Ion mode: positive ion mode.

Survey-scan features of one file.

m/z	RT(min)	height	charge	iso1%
335.276	11.93	6.0e1	-	-
498.385	11.95	5.4e1	-	-
186.959	11.96	5.7e1	-	-
379.295	12.03	5.0e1	-	-
370.288	12.03	3.9e1	-	-
186.954	12.03	5.6e1	-	-
366.314	12.03	4.6e1	1	29
335.271	12.04	6.0e1	-	-
485.377	12.06	4.6e1	-	-
498.392	12.07	6.2e1	-	-
151.949	12.08	3.8e1	-	-
616.448	12.10	4.6e1	-	-
141.958	12.11	5.1e1	-	-
410.338	12.13	5.4e1	1	34
529.408	12.13	3.9e1	-	-
184.982	12.14	5.2e1	-	-
335.271	12.15	5.9e1	-	-
379.297	12.15	5.2e1	-	-
423.321	12.15	4.1e1	-	-
158.001	12.16	7.7e1	-	-
149.954	12.18	7.1e1	-	-
498.390	12.18	6.1e1	-	-
366.310	12.18	5.3e1	-	-
396.326	12.21	6.1e1	1	30
186.961	12.23	5.8e1	-	-
542.418	12.23	4.9e1	-	-
454.371	12.24	5.5e1	-	-
423.324	12.24	4.3e1	-	-
498.386	12.25	5.8e1	-	-
484.375	12.26	1.4e2	1	30
616.449	12.26	4.2e1	-	-
182.959	12.27	5.3e1	-	-
498.393	12.27	4.9e1	-	-
184.981	12.28	5.0e1	-	-
141.958	12.29	4.4e1	-	-
401.278	12.29	3.8e1	-	-
440.349	12.30	1.1e2	1	32
572.425	12.30	7.7e1	1	39
528.401	12.33	1.2e2	-	-
485.375	12.33	5.0e1	-	-
485.383	12.34	4.4e1	-	-
484.376	12.36	1.3e2	-	-
379.300	12.36	5.5e1	-	-
454.365	12.37	7.7e1	-	-
396.327	12.37	7.1e1	-	-
423.325	12.37	4.2e1	-	-
335.270	12.38	5.8e1	-	-
366.316	12.38	4.8e1	-	-
380.323	12.41	4.7e1	-	-
113.963	12.43	4.7e1	-	-
396.330	12.46	5.3e1	-	-
184.984	12.46	5.2e1	-	-
484.378	12.49	7.2e1	-	-
512.408	12.49	5.0e1	-	-
184.980	12.52	6.3e1	-	-
182.962	12.53	5.4e1	-	-
335.275	12.54	4.2e1	-	-
556.427	12.57	5.1e1	-	-
130.007	12.58	4.7e1	-	-
410.346	12.59	4.9e1	-	-
454.371	12.61	4.5e1	-	-
184.981	12.64	6.5e1	-	-
556.428	12.67	5.6e1	1	40
454.361	12.67	3.8e1	-	-
151.949	12.68	4.5e1	-	-
182.959	12.69	4.7e1	-	-
186.967	12.70	6.8e1	-	-
141.956	12.74	4.7e1	-	-
223.988	12.74	3.7e1	-	-
424.355	12.76	3.9e1	-	-
182.961	12.81	6.1e1	-	-
454.360	12.82	4.2e1	1	21
335.271	12.82	3.9e1	-	-
410.341	12.83	4.6e1	-	-
140.994	12.84	3.8e1	-	-
149.021	12.85	1.4e2	1	14
556.435	12.85	4.9e1	-	-
153.949	12.86	4.2e1	-	-
440.352	12.88	5.8e1	-	-
101.069	12.90	4.6e1	-	-
484.382	12.90	5.6e1	-	-
153.952	12.90	3.9e1	-	-
512.406	12.91	5.1e1	1	41
396.334	12.91	4.2e1	-	-
468.373	12.92	4.2e1	-	-
113.963	12.92	3.8e1	-	-
424.359	12.92	3.7e1	-	-
151.950	12.93	5.4e1	-	-
468.377	12.93	4.9e1	-	-
528.401	12.94	5.6e1	1	36
590.423	12.96	4.4e1	-	-
149.952	12.97	8.4e1	-	-
410.347	12.97	4.9e1	-	-
410.339	13.01	4.5e1	-	-
182.962	13.01	6.2e1	-	-
440.347	13.03	5.1e1	-	-
614.479	13.06	4.1e1	-	-
184.983	13.07	7.7e1	-	-
528.408	13.08	5.3e1	-	-
410.348	13.09	5.3e1	-	-
151.951	13.12	4.5e1	-	-
424.352	13.12	4.3e1	-	-
223.984	13.12	3.8e1	-	-
542.419	13.14	3.9e1	-	-
468.371	13.14	3.7e1	-	-
158.959	13.16	5.1e1	-	-
396.333	13.16	4.1e1	-	-
186.969	13.17	5.1e1	-	-
151.947	13.17	4.5e1	-	-
498.384	13.17	3.9e1	-	-
140.993	13.17	3.9e1	-	-
153.950	13.18	4.6e1	-	-
484.380	13.19	5.5e1	-	-
143.958	13.19	5.3e1	-	-
228.229	13.19	4.8e1	-	-
526.412	13.20	4.1e1	-	-
634.447	13.20	3.8e1	-	-
570.441	13.22	5.2e1	-	-
512.393	13.22	4.7e1	-	-
396.341	13.22	3.9e1	-	-
182.961	13.25	6.5e1	-	-
182.955	13.28	5.9e1	-	-
614.476	13.28	5.2e1	-	-
528.399	13.30	4.6e1	-	-
590.414	13.31	3.9e1	-	-
141.983	13.33	5.2e1	-	-
158.958	13.34	4.4e1	-	-
151.950	13.35	4.8e1	-	-
396.335	13.36	4.1e1	-	-
396.329	13.37	4.7e1	-	-
186.974	13.38	5.6e1	-	-
410.351	13.39	4.8e1	-	-
408.350	13.39	4.1e1	-	-
484.375	13.40	6.2e1	1	44
528.406	13.40	5.2e1	-	-
157.999	13.40	4.6e1	-	-
440.358	13.41	4.2e1	-	-
410.358	13.43	5.5e1	-	-
526.420	13.45	5.1e1	-	-
468.370	13.45	4.7e1	-	-
158.964	13.45	4.6e1	-	-
440.353	13.45	5.5e1	-	-
438.377	13.48	4.3e1	-	-
329.153	13.48	4.2e1	-	-
484.381	13.51	7.6e1	-	-
410.359	13.53	5.5e1	-	-
482.392	13.54	4.3e1	-	-
158.000	13.54	3.9e1	-	-
658.502	13.55	5.3e1	-	-
570.447	13.55	5.3e1	-	-
498.397	13.55	4.1e1	-	-
424.364	13.56	5.1e1	-	-
526.421	13.56	4.5e1	-	-
115.964	13.58	4.8e1	-	-
454.369	13.60	4.7e1	-	-
403.222	13.61	5.6e1	-	-
482.399	13.61	4.3e1	-	-
556.431	13.61	3.9e1	-	-
468.375	13.64	4.2e1	-	-
484.373	13.65	5.2e1	-	-
440.354	13.67	5.9e1	-	-
223.987	13.67	5.4e1	-	-
182.959	13.67	7.3e1	-	-
186.976	13.67	5.8e1	-	-
151.949	13.68	5.0e1	-	-
484.378	13.69	6.4e1	-	-
223.985	13.69	5.5e1	-	-
403.229	13.70	6.8e1	1	30
186.979	13.71	5.3e1	-	-
336.319	13.74	1.0e2	-	-
672.513	13.74	4.8e1	-	-
703.532	13.75	4.1e1	-	-
659.504	13.76	4.3e1	-	-
703.524	13.78	4.4e1	-	-
182.958	13.79	8.8e1	-	-
570.453	13.79	8.0e1	-	-
424.372	13.83	6.1e1	-	-
451.385	13.83	4.0e1	-	-
482.392	13.84	6.7e1	-	-
498.391	13.84	4.4e1	-	-
396.328	13.84	4.1e1	-	-
336.315	13.85	8.6e1	-	-
151.949	13.85	5.0e1	-	-
436.387	13.85	4.5e1	-	-
440.348	13.86	5.3e1	-	-
454.363	13.87	5.0e1	-	-
422.369	13.87	3.8e1	-	-
149.951	13.89	8.0e1	-	-
141.981	13.89	7.6e1	-	-
410.354	13.89	5.5e1	-	-
834.605	13.89	5.5e1	-	-
153.950	13.89	5.1e1	-	-
438.382	13.89	6.5e1	-	-
790.577	13.90	7.6e1	1	57
149.954	13.90	5.8e1	-	-
394.341	13.90	3.8e1	-	-
140.994	13.91	6.6e1	-	-
512.399	13.91	4.7e1	-	-
174.960	13.92	3.8e1	-	-
408.353	13.93	4.3e1	-	-
102.506	13.94	7.3e1	-	-
440.355	13.94	7.0e1	-	-
570.450	13.94	1.1e2	1	41
223.987	13.94	6.1e1	-	-
263.232	13.96	6.0e1	-	-
438.384	13.99	8.2e1	1	44
410.348	14.00	5.8e1	-	-
445.115	14.00	4.7e1	-	-
512.406	14.00	4.6e1	-	-
703.530	14.01	5.3e1	-	-
335.273	14.01	4.4e1	-	-
438.378	14.03	8.8e1	-	-
408.352	14.03	5.2e1	-	-
487.362	14.03	3.9e1	-	-
658.501	14.04	1.3e2	-	-
746.553	14.04	9.3e1	-	-
452.395	14.04	7.5e1	-	-
371.099	14.04	4.5e1	-	-
371.091	14.05	4.7e1	-	-
498.394	14.06	5.1e1	-	-
243.883	14.06	4.3e1	-	-
394.336	14.06	3.9e1	-	-
182.961	14.07	8.0e1	-	-
445.114	14.07	5.8e1	-	-
436.381	14.08	4.2e1	-	-
443.326	14.08	4.2e1	-	-
702.528	14.09	1.1e2	-	-
440.351	14.09	6.3e1	-	-
438.386	14.10	8.5e1	-	-
450.398	14.10	5.3e1	-	-
422.363	14.10	3.8e1	-	-
614.475	14.11	1.3e2	-	-
452.400	14.12	8.4e1	-	-
540.432	14.13	4.7e1	-	-
396.332	14.13	4.4e1	-	-
529.428	14.13	4.3e1	-	-
377.317	14.13	3.8e1	-	-
410.354	14.14	6.0e1	-	-
615.480	14.14	4.9e1	-	-
584.463	14.14	4.7e1	-	-
465.384	14.14	4.5e1	-	-
570.446	14.15	1.2e2	-	-
466.407	14.15	3.9e1	-	-
366.315	14.15	3.9e1	-	-
424.372	14.16	6.1e1	-	-
454.368	14.16	6.1e1	-	-
834.601	14.16	4.9e1	-	-
542.425	14.16	4.8e1	-	-
570.450	14.18	1.3e2	-	-
438.382	14.19	9.3e1	-	-
445.113	14.19	5.1e1	-	-
352.313	14.20	9.2e1	-	-
112.516	14.20	5.2e1	-	-
436.386	14.20	4.9e1	-	-
454.381	14.21	6.4e1	-	-
487.360	14.21	4.2e1	-	-
140.994	14.22	6.9e1	-	-
465.388	14.22	4.2e1	-	-
153.949	14.22	3.9e1	-	-
496.413	14.22	6.1e1	-	-
408.360	14.23	6.6e1	-	-
377.319	14.23	4.1e1	-	-
661.217	14.24	9.1e1	-	-
410.349	14.24	6.2e1	-	-
186.980	14.24	5.8e1	-	-
615.483	14.25	5.8e1	-	-
443.326	14.25	4.4e1	-	-
453.407	14.25	4.1e1	-	-
678.247	14.25	3.8e1	1	48
526.423	14.26	1.3e2	-	-
356.382	14.26	4.7e1	-	-
678.236	14.26	4.5e1	1	41
284.909	14.26	4.2e1	-	-
662.223	14.27	4.9e1	-	-
571.450	14.27	4.6e1	-	-
790.591	14.27	4.1e1	-	-
452.396	14.28	9.7e1	-	-
628.492	14.29	4.2e1	-	-
659.504	14.30	5.7e1	-	-
475.403	14.30	3.9e1	-	-
443.330	14.31	4.8e1	-	-
482.402	14.32	1.0e2	-	-
584.468	14.32	4.1e1	1	44
421.347	14.32	4.7e1	-	-
423.340	14.33	4.1e1	-	-
529.425	14.34	5.2e1	-	-
658.501	14.37	1.0e2	-	-
186.978	14.37	6.6e1	-	-
462.398	14.38	4.4e1	-	-
478.433	14.38	4.3e1	-	-
438.386	14.38	8.1e1	-	-
526.425	14.39	1.2e2	-	-
408.355	14.39	6.0e1	-	-
468.384	14.39	5.6e1	-	-
790.585	14.39	3.9e1	-	-
427.384	14.40	4.7e1	-	-
450.404	14.40	4.3e1	-	-
571.450	14.41	4.7e1	-	-
466.418	14.42	5.6e1	-	-
335.272	14.42	4.4e1	-	-
556.432	14.42	4.3e1	-	-
445.313	14.42	3.8e1	-	-
478.425	14.43	5.0e1	-	-
572.438	14.44	6.2e1	-	-
426.396	14.44	3.8e1	-	-
528.405	14.45	8.8e1	-	-
141.979	14.45	6.1e1	-	-
186.980	14.45	5.2e1	-	-
151.950	14.45	4.6e1	-	-
529.427	14.45	4.4e1	-	-
453.403	14.46	4.3e1	-	-
443.325	14.47	4.4e1	-	-
556.442	14.47	4.0e1	-	-
702.527	14.48	7.3e1	-	-
450.396	14.48	5.1e1	-	-
467.424	14.48	4.2e1	-	-
790.576	14.48	4.1e1	-	-
153.951	14.48	3.8e1	-	-
102.128	14.48	3.8e1	-	-
464.420	14.49	5.4e1	-	-
243.880	14.50	6.5e1	-	-
487.363	14.51	5.2e1	-	-
466.426	14.52	5.7e1	-	-
366.315	14.52	5.2e1	-	-
746.544	14.52	5.1e1	1	56
498.387	14.52	4.8e1	-	-
284.911	14.52	4.6e1	-	-
614.481	14.53	9.7e1	-	-
628.493	14.53	4.2e1	-	-
454.368	14.54	5.7e1	-	-
335.266	14.54	4.7e1	-	-
438.380	14.54	9.6e1	-	-
480.439	14.54	5.4e1	-	-
464.414	14.54	5.3e1	-	-
492.447	14.54	4.3e1	-	-
530.442	14.54	4.2e1	-	-
452.401	14.55	9.3e1	1	45
672.516	14.55	4.2e1	-	-
614.472	14.58	9.0e1	-	-
284.906	14.58	4.5e1	-	-
443.323	14.58	4.1e1	-	-
424.363	14.60	6.5e1	-	-
476.411	14.60	5.9e1	-	-
445.319	14.60	4.0e1	-	-
526.420	14.60	1.1e2	-	-
465.396	14.60	5.6e1	-	-
367.184	14.60	4.5e1	-	-
479.426	14.60	3.8e1	-	-
614.482	14.62	1.0e2	-	-
484.379	14.62	9.0e1	-	-
482.399	14.62	8.7e1	-	-
571.461	14.62	4.6e1	-	-
790.577	14.62	3.8e1	-	-
438.387	14.63	7.9e1	1	45
492.441	14.63	5.0e1	-	-
526.426	14.64	1.0e2	-	-
388.129	14.64	4.6e1	-	-
668.335	14.64	3.9e1	1	59
528.405	14.65	8.9e1	-	-
186.980	14.65	6.9e1	-	-
436.376	14.65	3.8e1	-	-
440.355	14.65	7.1e1	-	-
476.418	14.65	6.2e1	-	-
335.272	14.65	4.6e1	-	-
453.412	14.65	3.9e1	-	-
615.477	14.66	5.2e1	-	-
490.424	14.67	5.6e1	-	-
438.380	14.68	8.6e1	-	-
529.437	14.68	7.9e1	-	-
143.958	14.68	7.6e1	-	-
724.363	14.68	5.0e1	1	63
450.401	14.68	4.9e1	-	-
737.374	14.68	3.8e1	-	-
419.333	14.69	5.1e1	-	-
540.432	14.69	4.9e1	-	-
451.389	14.69	4.3e1	-	-
570.454	14.71	1.0e2	-	-
464.407	14.71	6.4e1	-	-
616.466	14.71	4.6e1	-	-
408.360	14.71	4.6e1	-	-
512.402	14.71	5.6e1	-	-
419.343	14.71	5.0e1	-	-
628.499	14.71	4.8e1	-	-
410.343	14.72	7.3e1	-	-
335.267	14.72	5.0e1	-	-
780.243	14.72	4.9e1	-	-
696.335	14.72	4.9e1	-	-
467.428	14.72	4.5e1	-	-
115.963	14.72	4.1e1	-	-
721.367	14.73	7.0e1	-	-
571.463	14.73	4.7e1	-	-
668.342	14.73	3.8e1	-	-
562.512	14.73	3.8e1	-	-
639.303	14.74	1.0e2	-	-
636.288	14.74	8.1e1	-	-
478.432	14.74	6.9e1	-	-
284.910	14.74	5.4e1	-	-
518.459	14.74	4.6e1	-	-
379.292	14.74	3.9e1	-	-
491.432	14.75	3.9e1	-	-
